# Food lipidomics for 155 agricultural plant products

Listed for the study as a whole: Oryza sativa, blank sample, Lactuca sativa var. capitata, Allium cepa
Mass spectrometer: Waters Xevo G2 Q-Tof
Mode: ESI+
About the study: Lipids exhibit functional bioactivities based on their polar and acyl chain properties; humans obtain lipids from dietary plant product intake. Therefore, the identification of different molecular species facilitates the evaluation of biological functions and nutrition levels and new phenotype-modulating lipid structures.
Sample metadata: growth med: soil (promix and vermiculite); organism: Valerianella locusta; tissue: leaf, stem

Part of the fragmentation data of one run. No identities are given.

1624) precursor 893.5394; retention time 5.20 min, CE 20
intense (over 30%): [555.223 556.225 614.236 615.242 616.246 893.539]
moderate (5 to 30%): [557.225 583.218 584.220 585.220 617.244]
faint (up to 5%): [481.185 482.189]

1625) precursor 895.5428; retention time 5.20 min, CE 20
intense (over 30%): [555.223 556.225 557.225 615.241 616.244 617.243 895.543]
moderate (5 to 30%): [482.192 558.225 583.216 584.220 585.219 614.235 618.244 893.542]
faint (up to 5%): [481.193 483.195 586.219 834.525]

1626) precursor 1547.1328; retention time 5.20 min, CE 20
intense (over 30%): [893.541 894.547]
moderate (5 to 30%): [614.234 615.249 616.252 892.535 895.549 1547.149]
faint (up to 5%): [893.429 896.737]

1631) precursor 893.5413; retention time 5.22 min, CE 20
intense (over 30%): [555.222 556.225 614.235 615.242 616.243 893.539]
moderate (5 to 30%): [481.187 557.224 583.218 584.218 585.218 617.244]

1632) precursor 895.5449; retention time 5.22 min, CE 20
intense (over 30%): [555.224 556.226 557.224 615.241 616.243 617.245 895.543]
moderate (5 to 30%): [482.192 558.225 583.217 584.220 585.218 614.235 618.245 893.543]
faint (up to 5%): [481.185 483.196 586.220 834.515]

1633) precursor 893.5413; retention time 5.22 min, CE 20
intense (over 30%): [555.223 556.225 614.236 615.242 616.244 893.541]
moderate (5 to 30%): [481.187 557.224 583.217 584.221 585.222 617.243]
faint (up to 5%): [482.191 582.214]

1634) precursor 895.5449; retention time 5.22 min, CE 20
intense (over 30%): [555.222 556.226 557.224 615.241 616.245 617.243 895.547]
moderate (5 to 30%): [482.189 558.226 583.217 584.220 585.217 614.236 618.248 893.547]
faint (up to 5%): [481.187 483.191 586.212 834.521]

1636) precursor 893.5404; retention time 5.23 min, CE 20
intense (over 30%): [555.222 556.224 614.235 615.242 616.243 893.540]
moderate (5 to 30%): [481.186 557.224 583.217 584.219 585.218 617.243]
faint (up to 5%): [482.188 582.210]

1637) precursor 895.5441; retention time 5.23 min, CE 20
intense (over 30%): [555.221 556.224 557.225 615.241 616.243 617.242 895.545]
moderate (5 to 30%): [482.189 483.185 558.225 583.219 584.218 585.218 614.235 618.248 893.540]
faint (up to 5%): [481.185 586.215 834.520]

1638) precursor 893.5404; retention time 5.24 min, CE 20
intense (over 30%): [555.223 556.226 614.236 615.242 616.244 893.541]
moderate (5 to 30%): [481.187 557.224 583.217 584.219 585.219 617.243]
faint (up to 5%): [482.191 558.222 582.214 833.523]

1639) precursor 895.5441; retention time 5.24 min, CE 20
intense (over 30%): [555.223 556.226 557.224 615.241 616.243 617.243 895.545]
moderate (5 to 30%): [482.192 558.224 583.216 584.218 585.220 614.237 618.248 893.541]
faint (up to 5%): [481.191]

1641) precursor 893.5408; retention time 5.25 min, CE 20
intense (over 30%): [555.223 556.225 614.235 615.241 616.244 893.538]
moderate (5 to 30%): [481.185 557.224 583.217 584.221 585.220 617.243]
faint (up to 5%): [482.191 582.210]

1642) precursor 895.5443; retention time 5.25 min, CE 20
intense (over 30%): [555.224 556.226 557.225 615.242 616.244 617.246 895.544]
moderate (5 to 30%): [482.189 558.227 583.218 584.220 585.219 614.239 618.247 893.544]
faint (up to 5%): [481.190 483.191 586.213]

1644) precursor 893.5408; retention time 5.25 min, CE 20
intense (over 30%): [555.221 556.225 614.235 615.241 616.242 893.538]
moderate (5 to 30%): [481.186 557.224 583.216 584.219 585.216 617.245]
faint (up to 5%): [482.189 558.227 582.210]

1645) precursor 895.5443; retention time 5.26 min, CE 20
intense (over 30%): [555.223 556.225 557.223 615.240 616.243 617.243 895.544]
moderate (5 to 30%): [481.191 558.226 583.215 584.221 585.218 614.237 618.246 893.540]
faint (up to 5%): [482.192 586.220 834.523]

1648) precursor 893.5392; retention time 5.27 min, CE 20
intense (over 30%): [555.222 556.225 614.235 615.241 616.243 893.540]
moderate (5 to 30%): [481.188 557.225 583.217 584.220 585.222 617.245]
faint (up to 5%): [482.190 582.211]

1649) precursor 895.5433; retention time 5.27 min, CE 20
intense (over 30%): [555.222 556.225 557.223 615.241 616.243 617.242 895.543]
moderate (5 to 30%): [482.187 558.224 583.218 584.220 585.218 614.234 618.246 893.541]
faint (up to 5%): [481.181 483.191 586.217 834.523]

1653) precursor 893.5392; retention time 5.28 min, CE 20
intense (over 30%): [555.222 556.226 614.235 615.242 616.243 893.539]
moderate (5 to 30%): [481.188 557.224 583.216 584.221 585.215 617.243]
faint (up to 5%): [482.189 582.210]

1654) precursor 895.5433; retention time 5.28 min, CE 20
intense (over 30%): [555.223 556.225 557.224 615.242 616.243 617.243 895.541]
moderate (5 to 30%): [558.225 583.218 584.221 585.219 614.234 618.248 893.539]
faint (up to 5%): [482.191 483.193 586.208 618.224]

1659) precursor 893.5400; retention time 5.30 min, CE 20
intense (over 30%): [555.222 556.225 614.235 615.242 616.244 893.540]
moderate (5 to 30%): [557.225 583.216 584.210 585.212 617.247]
faint (up to 5%): [481.186 482.189 584.235]

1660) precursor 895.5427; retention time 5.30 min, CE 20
intense (over 30%): [555.221 556.225 557.226 615.242 616.243 617.244 895.538]
moderate (5 to 30%): [482.190 558.226 583.217 584.222 585.222 614.235 618.248 893.535]
faint (up to 5%): [481.188 586.225 834.503]

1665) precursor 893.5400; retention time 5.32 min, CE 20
intense (over 30%): [555.223 556.224 614.236 615.242 616.243 893.537]
moderate (5 to 30%): [557.224 583.217 584.214 617.244]
faint (up to 5%): [481.186 482.190 539.235 585.221]

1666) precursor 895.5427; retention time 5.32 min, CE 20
intense (over 30%): [555.221 556.225 557.225 615.242 616.243 617.250 895.539]
moderate (5 to 30%): [482.171 558.222 583.218 584.220 585.218 614.236 618.248 893.526]
faint (up to 5%): [482.196 586.214 587.234 619.252 893.495]

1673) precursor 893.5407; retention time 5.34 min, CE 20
intense (over 30%): [555.225 556.223 614.237 615.244 616.244 893.543]
moderate (5 to 30%): [539.234 557.220 583.216 584.227 585.212 616.273 617.256]
faint (up to 5%): [582.222 617.233]

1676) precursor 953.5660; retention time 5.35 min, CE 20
intense (over 30%): [588.260 629.221 630.223 953.567]
moderate (5 to 30%): [543.226 544.234 555.193 555.239 589.255 601.212 602.213 615.221 615.257 616.244 617.246 631.223 633.243 675.266 676.245 893.547 907.505]
faint (up to 5%): [545.245 601.242 602.279 618.229 628.210 638.513 647.248 647.297 674.242 677.287 821.526 822.516 867.569 894.553]

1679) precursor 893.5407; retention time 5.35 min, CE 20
intense (over 30%): [555.224 556.227 614.237 615.244 616.243 893.541]
moderate (5 to 30%): [557.221 557.238 583.216 584.212 617.235 617.270]
faint (up to 5%): [184.061]

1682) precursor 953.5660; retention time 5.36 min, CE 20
intense (over 30%): [629.222 630.224 953.566]
moderate (5 to 30%): [543.231 555.192 588.242 588.266 589.263 601.227 602.232 615.243 616.254 631.215 631.249 675.261 676.266 893.538 894.552 907.517]
faint (up to 5%): [515.230 544.194 590.251 615.219 628.195 674.265 866.574 867.546 895.550 908.549]

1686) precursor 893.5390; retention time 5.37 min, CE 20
intense (over 30%): [555.223 556.233 614.239 615.245 616.240]
moderate (5 to 30%): [326.198 556.181 556.215 557.229 583.190 583.213 583.234 584.224 584.250 614.200 617.246 893.529]
faint (up to 5%): [455.204 582.216 585.215 613.234 616.281]

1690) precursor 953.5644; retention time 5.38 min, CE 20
intense (over 30%): [588.257 629.225 630.223]
moderate (5 to 30%): [525.213 543.232 544.212 556.230 588.238 589.262 602.211 615.228 615.256 616.244 629.273 631.232 675.254 675.292 676.266 867.547 867.745 893.548 894.548]
faint (up to 5%): [556.200 557.201 586.168 601.201 601.235 616.271 621.223 632.230 677.283 707.129 822.502 822.543 895.551 907.572]

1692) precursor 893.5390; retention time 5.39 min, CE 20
intense (over 30%): [555.223 556.221 614.246 615.244 893.527]
moderate (5 to 30%): [481.199 497.242 556.249 557.232 583.219 584.219 614.208 615.201 616.208 616.249 617.242 618.233]
faint (up to 5%): [539.242 835.456]

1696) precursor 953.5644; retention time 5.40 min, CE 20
intense (over 30%): [588.267 629.228 630.236 675.268]
moderate (5 to 30%): [523.184 525.208 543.230 545.218 555.183 574.219 589.269 590.273 602.228 615.239 616.245 619.245 630.096 630.204 631.223 648.283 676.252 823.523 893.535 894.531 894.561 895.536 907.544 953.552]
faint (up to 5%): [248.156 470.189 515.567 544.723 588.223 616.282 674.274 909.546]

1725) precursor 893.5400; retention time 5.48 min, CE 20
intense (over 30%): [555.225 556.231 614.235 615.244 616.244]
moderate (5 to 30%): [481.187 557.228 617.229 617.258 893.541]
faint (up to 5%): [557.482 582.214 583.219 614.158]

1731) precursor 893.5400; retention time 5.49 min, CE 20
intense (over 30%): [555.225 556.225 614.237 615.242 616.241]
moderate (5 to 30%): [481.185 557.228 617.243 893.540]

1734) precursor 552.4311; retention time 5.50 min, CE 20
intense (over 30%): [213.154 491.431]
moderate (5 to 30%): [105.860 107.091 119.084 119.091 121.097 123.123 133.108 135.115 144.085 145.101 145.110 148.121 157.097 161.130 177.166 183.108 183.116 185.136 187.154 197.133 198.131 203.145 209.128 211.105 220.121 221.126 222.140 241.189 265.194 269.200 305.222 460.348 461.347 552.435]

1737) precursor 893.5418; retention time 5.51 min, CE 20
intense (over 30%): [555.223 556.226 614.237 615.241 616.241]
moderate (5 to 30%): [481.188 557.224 617.244 893.544]
faint (up to 5%): [482.190]

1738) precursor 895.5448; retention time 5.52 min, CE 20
intense (over 30%): [555.223 556.226 557.225 614.238 615.241 616.243]
moderate (5 to 30%): [482.194 558.228 617.244 618.246 895.544]
faint (up to 5%): [481.190 893.542]

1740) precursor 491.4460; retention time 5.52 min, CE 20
intense (over 30%): [491.448]
faint (up to 5%): [107.083 111.007 111.111 112.085 125.062 126.032 127.040 139.039 139.074 139.081 153.091 167.146 173.140 181.155 195.108 209.153 210.119 224.138 239.175 253.173 265.176 268.202 309.233 309.249 337.258 338.268 351.316 394.351 421.050 421.390 435.379 437.375 439.248 449.383 463.404]

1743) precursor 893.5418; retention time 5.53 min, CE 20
intense (over 30%): [555.223 556.224 614.236 615.242 616.243]
moderate (5 to 30%): [481.185 557.225 617.244 893.541]
faint (up to 5%): [482.190]

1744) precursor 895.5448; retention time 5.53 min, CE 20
intense (over 30%): [555.224 556.226 614.238 615.240 616.243]
moderate (5 to 30%): [482.193 557.227 558.231 617.246 618.249]
faint (up to 5%): [481.187 893.543]

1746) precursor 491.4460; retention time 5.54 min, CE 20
intense (over 30%): [491.447]
moderate (5 to 30%): [337.277 379.341]
faint (up to 5%): [100.052 113.024 140.040 153.127 177.108 183.092 195.136 197.115 209.161 225.149 237.152 239.148 239.166 253.156 254.176 267.184 267.203 281.218 295.239 296.027 306.249 309.225 309.254 322.249 323.246 351.298 381.325 407.353 421.345 435.372]
